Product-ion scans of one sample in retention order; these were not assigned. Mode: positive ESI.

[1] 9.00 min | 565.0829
strong (>30%): 195.0359 371.0537 116.9681
medium (5-30%): 89.0601 329.0070 268.9488
weak (<5%): 310.9958 133.0857 118.9837 184.8552 134.9785 372.0567 159.0146 353.0432

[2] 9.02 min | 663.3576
strong (>30%): 217.0177 469.3283 495.2661 439.2024
medium (5-30%): 383.1412 607.3864 327.0762 92.0221 551.3256
weak (<5%): 57.0705 560.4014 195.0354 326.3410 88.0422

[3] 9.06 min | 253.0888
strong (>30%): 59.0612 116.9681 108.9268 195.0359 168.9838
medium (5-30%): 132.9628 126.9370
weak (<5%): 211.0311 193.0036 150.9732 98.9847 150.9554

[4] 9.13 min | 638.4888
strong (>30%): 120.0808 180.1015
medium (5-30%): 592.4244 593.4285 326.1627 414.3370 594.4199
weak (<5%): 92.0210 242.1048 243.0896 57.0706

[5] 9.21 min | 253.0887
strong (>30%): 59.0611 116.9680 108.9267 195.0360
medium (5-30%): 168.9836 132.9628 126.9370
weak (<5%): 92.0216 211.0305

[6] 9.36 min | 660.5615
strong (>30%): 424.4869
medium (5-30%): 425.4898 195.0356 116.9682 237.0823

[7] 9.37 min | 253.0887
strong (>30%): 59.0611 116.9680 195.0359 108.9267
medium (5-30%): 168.9834 132.9628 126.9371
weak (<5%): 92.0206 150.9550 150.9731

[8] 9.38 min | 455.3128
strong (>30%): 413.2650 455.3100 414.2678
medium (5-30%): 92.0201 301.1415
weak (<5%): 129.0553 85.1015 92.0252 95.0861 412.8254 226.9352 238.9965 223.9375 243.2674

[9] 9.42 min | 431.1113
strong (>30%): 116.9681 195.0360 237.0827
medium (5-30%): 134.9785 167.0699 92.0197
weak (<5%): 69.0704 90.9771 71.0860 238.0860

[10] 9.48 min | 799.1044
strong (>30%): 217.0178
medium (5-30%): 411.0463 184.0731
weak (<5%): 86.0969 412.0500

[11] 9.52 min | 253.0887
strong (>30%): 59.0611 116.9681 108.9267 195.0359
medium (5-30%): 168.9836 132.9626
weak (<5%): 126.9371 150.9558 211.0309 193.0027

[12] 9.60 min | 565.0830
strong (>30%): 195.0359 116.9681 371.0537
medium (5-30%): 329.0069 268.9490 89.0602 310.9962
weak (<5%): 118.9837 370.4042 184.8558 159.0147 353.0435 372.0565 133.0853

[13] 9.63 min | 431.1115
strong (>30%): 116.9681 195.0360 237.0825 165.0908
medium (5-30%): 134.9787
weak (<5%): 69.0706 85.0654 83.0859 71.0861 90.9768 196.0390 89.0604 57.0707 167.0701

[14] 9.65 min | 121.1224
strong (>30%): 60.0532 60.0452 53.0031 59.0499 93.0452
medium (5-30%): 65.0393 61.0292 107.8818 61.0399

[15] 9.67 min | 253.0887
strong (>30%): 59.0611 116.9681 195.0360 108.9268
medium (5-30%): 168.9837 132.9627 126.9372
weak (<5%): 193.0025 211.0304 92.0220 150.9557

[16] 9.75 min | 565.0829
strong (>30%): 195.0359 116.9681 371.0538
medium (5-30%): 329.0067 370.4039 89.0602 268.9490 310.9967
weak (<5%): 184.8559 58.0659 159.0148 118.9837 372.0576 371.4063

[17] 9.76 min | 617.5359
strong (>30%): 572.4778 292.2015
medium (5-30%): 617.5381 209.1283 573.4807 104.1073 218.1283 208.1440 554.4665
weak (<5%): 125.0709 57.0706 126.0546 184.0733 86.0969

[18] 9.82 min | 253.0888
strong (>30%): 59.0611 116.9681 195.0359 108.9267
medium (5-30%): 168.9837 132.9627 126.9371
weak (<5%): 150.9556 193.0037

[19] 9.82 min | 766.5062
strong (>30%): 195.0360 116.9681
medium (5-30%): 308.2940
weak (<5%): 184.0738 134.9783

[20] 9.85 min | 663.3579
strong (>30%): 217.0176 469.3284 495.2658
medium (5-30%): 383.1411 327.0780 184.0728 439.2020 607.3884 551.3278 92.0238 92.0184 195.0361
weak (<5%): 470.3286 59.0611

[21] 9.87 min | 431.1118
strong (>30%): 116.9682 195.0360 237.0827
medium (5-30%): 134.9787 92.0196
weak (<5%): 152.9883 92.0247 85.0654

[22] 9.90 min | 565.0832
strong (>30%): 195.0359 116.9681 371.0538
medium (5-30%): 329.0061 268.9491 310.9962 89.0601
weak (<5%): 370.4032 118.9836 372.0575 184.8561 134.9783 353.0418 196.0384

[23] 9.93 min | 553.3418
strong (>30%): 497.2791
medium (5-30%): 498.2820 441.2157 92.0223
weak (<5%): 57.0708 95.0859 69.0707 81.0703 523.1295

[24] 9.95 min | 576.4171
strong (>30%): 363.1711 520.3544 251.0462 307.1088 475.2965 419.2342
medium (5-30%): 521.3585 57.0707 476.3016 364.1745
weak (<5%): 308.1136 252.0488 420.2386

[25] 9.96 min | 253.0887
strong (>30%): 59.0611 116.9681 195.0358 108.9268
medium (5-30%): 168.9837 132.9630 126.9372 92.0224
weak (<5%): 150.9553

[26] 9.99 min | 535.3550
strong (>30%): 363.1713 251.0462 307.1089 475.2966 419.2339
medium (5-30%): 57.0707 364.1744 476.2999 420.2362
weak (<5%): 308.1120 252.0500 147.1168

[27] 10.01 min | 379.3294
strong (>30%): 83.0221 379.3300
medium (5-30%): 319.2966 296.3318 92.0219
weak (<5%): 338.3412 73.0289 69.0706 339.3373

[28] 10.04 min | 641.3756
strong (>30%): 195.0359 116.9681 111.0919
medium (5-30%): 361.2325
weak (<5%): 599.4267 92.0215 104.1073 59.0610 134.9785 600.4246

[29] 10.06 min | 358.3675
strong (>30%): 358.3700 272.2943 340.3566 58.0660 256.2991 254.2837
medium (5-30%): 85.0652 341.3628 272.2684 290.3516 291.2915 55.0550 73.8767

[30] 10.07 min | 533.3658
strong (>30%): 195.0359 116.9681 235.0781
medium (5-30%): 59.0611 475.3136
weak (<5%): 134.9782 81.0706 196.0397 457.3643

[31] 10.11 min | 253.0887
strong (>30%): 59.0611 195.0359 116.9681
weak (<5%): 108.9268 168.9838

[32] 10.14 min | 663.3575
strong (>30%): 217.0177 469.3277
medium (5-30%): 495.2656 383.1383 607.3920 92.0211 439.2030 327.0760 470.3306 59.0610 551.3251 57.0706 184.0732

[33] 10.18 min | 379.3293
strong (>30%): 83.0221 379.3290
medium (5-30%): 319.2962 296.3303 92.0190
weak (<5%): 92.0249 83.0858

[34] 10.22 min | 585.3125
strong (>30%): 195.0359 116.9681
medium (5-30%): 59.0611
weak (<5%): 73.0289

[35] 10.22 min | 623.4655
strong (>30%): 606.4389 326.1624
medium (5-30%): 607.4428 242.1048 243.0886 57.0707 252.0892
weak (<5%): 159.0318 327.1655

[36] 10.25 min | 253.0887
strong (>30%): 59.0611 116.9681 195.0359 108.9267
medium (5-30%): 168.9837 132.9630 126.9370
weak (<5%): 211.0307 193.0020 92.0213

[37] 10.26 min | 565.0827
strong (>30%): 195.0357 116.9680 371.0536
medium (5-30%): 268.9493 329.0071 89.0600 310.9957
weak (<5%): 372.0569 184.8553 118.9836 133.0860 159.0141 196.0391 134.9786

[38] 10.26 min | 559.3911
strong (>30%): 391.2026 503.3273 447.2643 335.1402
medium (5-30%): 279.0778 261.0666 185.0363 504.3312 317.1295 57.0706 392.2076 92.0221
weak (<5%): 81.0703 391.2539

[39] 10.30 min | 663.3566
strong (>30%): 217.0176 469.3287
medium (5-30%): 495.2668 59.0611 439.2029 327.0784 607.3879 383.1395 551.3293 470.3314
weak (<5%): 57.0706 307.6768 329.1742 195.0363

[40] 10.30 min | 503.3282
strong (>30%): 391.2026 503.3279 335.1401 447.2648
medium (5-30%): 279.0770 261.0667 185.0363 57.0706 392.2057
weak (<5%): 317.1289 92.0207 412.6803 89.0599 56.0648

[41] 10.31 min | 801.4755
strong (>30%): 195.0358 116.9680
medium (5-30%): 184.0729
weak (<5%): 86.0967 120.0807 134.9785 196.0397 124.9997 180.1016 152.9892 217.0176

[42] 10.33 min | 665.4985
strong (>30%): 59.0612
medium (5-30%): 606.4401 120.0809 180.1022 326.1626 217.0176 665.5054
weak (<5%): 92.0208 470.3312 607.4440

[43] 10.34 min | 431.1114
strong (>30%): 116.9681 195.0359 237.0825 165.0908
medium (5-30%): 134.9788
weak (<5%): 97.1019 69.0706 57.0707 83.0863 152.9890 71.0861

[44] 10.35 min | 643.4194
strong (>30%): 643.4133 195.0360 116.9681 452.3612
medium (5-30%): 196.0391 92.0201
weak (<5%): 73.0289 215.0523 117.9715 76.0850

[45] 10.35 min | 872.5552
strong (>30%): 184.0731
medium (5-30%): 86.0969 872.5534 124.9998
weak (<5%): 71.0734

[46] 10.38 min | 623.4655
strong (>30%): 606.4388 326.1624
medium (5-30%): 607.4418 242.1049 243.0888 57.0707
weak (<5%): 159.0316 252.0897 95.0861 588.4308 67.0549

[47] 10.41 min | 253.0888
strong (>30%): 59.0612 116.9681 195.0360 108.9268
medium (5-30%): 168.9839 132.9630 126.9367
weak (<5%): 150.9557 193.0031

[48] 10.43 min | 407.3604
strong (>30%): 407.3604 83.0220
medium (5-30%): 347.3291 400.2343 324.3615
weak (<5%): 261.0576 146.0439 89.0599

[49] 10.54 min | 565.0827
strong (>30%): 195.0358 116.9681 371.0536
medium (5-30%): 329.0065 268.9492 310.9954
weak (<5%): 118.9838 89.0601 184.8554 372.0569 159.0144 133.0858 196.0392 134.9785

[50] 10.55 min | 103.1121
strong (>30%): 61.0291 74.0970 53.0030
medium (5-30%): 58.0658 60.0815 60.0451 72.0815 60.0532
weak (<5%): 67.9898 59.0499 84.0813 75.1003

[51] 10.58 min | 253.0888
strong (>30%): 59.0612 195.0359 116.9681 108.9267
medium (5-30%): 168.9838 132.9630 126.9371
weak (<5%): 193.0023 150.9558

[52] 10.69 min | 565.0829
strong (>30%): 195.0360 371.0539 116.9682
medium (5-30%): 329.0071 310.9971 268.9500 89.0603
weak (<5%): 372.0584 211.1805 118.9837 184.8562 159.0151 196.0391 353.0426

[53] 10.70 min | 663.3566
strong (>30%): 217.0175 469.3282 495.2647
medium (5-30%): 383.1407 327.0772 439.2020 607.3898 92.0239 551.3271
weak (<5%): 57.0706 184.0732 470.3285 466.4055 104.0754

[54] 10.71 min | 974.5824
strong (>30%): 184.0732
medium (5-30%): 780.5529 86.0969 124.9999 781.5559

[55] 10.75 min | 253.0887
strong (>30%): 59.0612 195.0360 116.9681 108.9268 168.9837
medium (5-30%): 132.9629 126.9370
weak (<5%): 193.0030 211.0310 92.0246 92.0186

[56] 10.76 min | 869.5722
strong (>30%): 184.0731
medium (5-30%): 86.0969 675.5425 124.9998
weak (<5%): 676.5487

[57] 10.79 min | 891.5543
strong (>30%): 697.5245 514.4594 86.0969 146.9816
medium (5-30%): 638.4507 698.5274 515.4632
weak (<5%): 92.0223 474.4641 639.4494

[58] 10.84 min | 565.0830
strong (>30%): 195.0358 371.0537 116.9680
medium (5-30%): 329.0065 268.9495 310.9962
weak (<5%): 89.0602 159.0143 118.9838 372.0565 184.8559 353.0441 196.0391 134.9785

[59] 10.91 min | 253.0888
strong (>30%): 59.0611 116.9681 195.0359 108.9268
medium (5-30%): 168.9838 132.9628 126.9372
weak (<5%): 211.0308 150.9558

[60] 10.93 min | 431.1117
strong (>30%): 195.0359 116.9681 237.0825
medium (5-30%): 167.0701 165.0908 92.0203 134.9784
weak (<5%): 71.0862 151.0753 324.3629 193.0855 57.0707 207.1022 165.0541

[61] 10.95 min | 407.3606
strong (>30%): 83.0221 407.3601
medium (5-30%): 324.3620 347.3281 367.3697 92.0241 73.0290
weak (<5%): 71.0862 89.0603 149.0243 57.0707 83.0863 291.1438 124.9002

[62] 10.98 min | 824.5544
strong (>30%): 184.0731
medium (5-30%): 86.0969 124.9999 824.5544
weak (<5%): 60.0814 185.0766 104.1070 788.5726

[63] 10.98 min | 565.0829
strong (>30%): 195.0359 371.0539 116.9681
medium (5-30%): 329.0069 268.9491 310.9962
weak (<5%): 89.0601 372.0575 118.9836 196.0397 159.0146 184.8557 133.0856 353.0434

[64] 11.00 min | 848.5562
strong (>30%): 184.0731
medium (5-30%): 86.0969 848.5537 124.9998
weak (<5%): 60.0814 92.0200 185.0767

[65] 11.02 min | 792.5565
strong (>30%): 184.0730 310.3100 86.0969
medium (5-30%): 540.4751 723.5417 724.5429 541.4767 792.5453 146.9815 124.9998 385.2727
weak (<5%): 664.4672

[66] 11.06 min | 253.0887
strong (>30%): 59.0611 116.9681 108.9268 195.0359 168.9839
medium (5-30%): 132.9630 92.0199 126.9369 150.9555
weak (<5%): 193.0028 211.0306 150.9733 81.0703

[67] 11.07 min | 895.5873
strong (>30%): 184.0730
medium (5-30%): 86.0969 701.5580 124.9998
weak (<5%): 702.5608

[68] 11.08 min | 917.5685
strong (>30%): 723.5399 540.4745
medium (5-30%): 146.9815 86.0969 664.4670 724.5433 541.4784
weak (<5%): 71.0735 184.0731 665.4744

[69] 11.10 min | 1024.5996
strong (>30%): 184.0732 830.5681
medium (5-30%): 86.0969 124.9998 831.5703
weak (<5%): 92.0214

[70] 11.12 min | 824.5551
strong (>30%): 184.0731
medium (5-30%): 86.0969 824.5568 124.9998
weak (<5%): 60.0815 185.0767

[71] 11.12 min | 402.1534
strong (>30%): 374.1467
medium (5-30%): 402.1538 241.0948 341.3606 173.0208 83.0607 70.0533 331.1285 92.0197 216.0623 229.0953
weak (<5%): 105.0705 375.1487 69.0455

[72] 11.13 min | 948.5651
strong (>30%): 184.0731
medium (5-30%): 754.5361 86.0969 124.9999
weak (<5%): 755.5356 185.0765

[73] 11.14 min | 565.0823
strong (>30%): 195.0359 371.0538 116.9681
medium (5-30%): 89.0602 329.0075 310.9957 268.9492
weak (<5%): 372.0569 133.0858 118.9840 184.8560 196.0392 353.0428 547.3311

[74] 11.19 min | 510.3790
strong (>30%): 195.1014
medium (5-30%): 237.1114 469.3286 255.1218 71.0861
weak (<5%): 196.1050 57.0706 163.0748 89.0602

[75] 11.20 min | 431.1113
strong (>30%): 116.9681 195.0358 237.0824
medium (5-30%): 92.0240 165.0909 134.9786
weak (<5%): 167.0699 92.0175 152.9889

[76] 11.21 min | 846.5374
strong (>30%): 184.0732 86.0970 846.5327 146.9816 627.4958
medium (5-30%): 787.4611 92.0209 124.9993
weak (<5%): 71.0736 628.5005 95.0857 60.0815 663.4781 504.5285

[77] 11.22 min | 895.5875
strong (>30%): 184.0731
medium (5-30%): 86.0969 701.5588 124.9998

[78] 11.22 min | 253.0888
strong (>30%): 59.0612 116.9682 108.9268 195.0358
medium (5-30%): 168.9838 132.9630 126.9370 150.9558
weak (<5%): 193.0024 211.0313

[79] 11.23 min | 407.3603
strong (>30%): 83.0221 407.3599 324.3609
medium (5-30%): 347.3291 92.0221 367.3691
weak (<5%): 89.0600 281.8597 57.0705 110.9885

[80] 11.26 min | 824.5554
strong (>30%): 184.0730
medium (5-30%): 86.0969 824.5551 124.9997
weak (<5%): 60.0815

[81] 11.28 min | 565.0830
strong (>30%): 195.0359 371.0539 116.9681
medium (5-30%): 329.0070 268.9492 310.9964
weak (<5%): 118.9837 89.0602 159.0149 353.0423 184.8558 196.0397 372.0592 192.8978

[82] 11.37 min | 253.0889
strong (>30%): 59.0612 116.9681 195.0358 108.9267
medium (5-30%): 168.9838 132.9628 126.9370
weak (<5%): 193.0025 211.0310 92.0213 150.9558

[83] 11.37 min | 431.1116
strong (>30%): 116.9681 195.0359 237.0825
medium (5-30%): 134.9782 165.0908 92.0245 92.0182
weak (<5%): 85.0653 184.0732 152.9884 237.1069 167.0700 238.0863

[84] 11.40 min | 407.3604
strong (>30%): 83.0221 407.3601 324.3622
medium (5-30%): 347.3278 367.3670 73.0289
weak (<5%): 71.0862 86.0965 369.3679 267.0803 341.2429 66.9640 95.0852

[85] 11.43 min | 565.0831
strong (>30%): 195.0359 371.0539 116.9681
medium (5-30%): 329.0073 268.9500 89.0602 310.9959 118.9838
weak (<5%): 184.8551 133.0857 372.0575 353.0440 159.0149 134.9784

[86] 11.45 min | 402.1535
strong (>30%): 374.1469
medium (5-30%): 241.0943 375.1499 83.0609 70.0532 212.0687 402.1555 216.0639 173.0210 188.0671 92.0238
weak (<5%): 229.0951 257.0899 262.0837

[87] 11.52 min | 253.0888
strong (>30%): 59.0612 116.9682 195.0359 108.9268
medium (5-30%): 168.9839 132.9628 126.9369
weak (<5%): 92.0219 193.0032 150.9735

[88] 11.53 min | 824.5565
strong (>30%): 184.0732
medium (5-30%): 86.0970 824.5562 124.9998
weak (<5%): 60.0815 102.0552

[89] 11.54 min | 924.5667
strong (>30%): 184.0732
medium (5-30%): 730.5370 86.0970 124.9998
weak (<5%): 731.5362

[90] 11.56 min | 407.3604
strong (>30%): 83.0221 407.3620
medium (5-30%): 324.3618 347.3283 367.3677 92.0214 89.0601
weak (<5%): 73.0290 108.9286

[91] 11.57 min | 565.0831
strong (>30%): 195.0359 371.0540 116.9681
medium (5-30%): 329.0070 268.9491 310.9966
weak (<5%): 89.0601 118.9839 372.0568 184.8556 353.0421 159.0153 196.0386 133.0856

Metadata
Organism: Homo sapiens
Acquired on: Q-Exactive MS
Study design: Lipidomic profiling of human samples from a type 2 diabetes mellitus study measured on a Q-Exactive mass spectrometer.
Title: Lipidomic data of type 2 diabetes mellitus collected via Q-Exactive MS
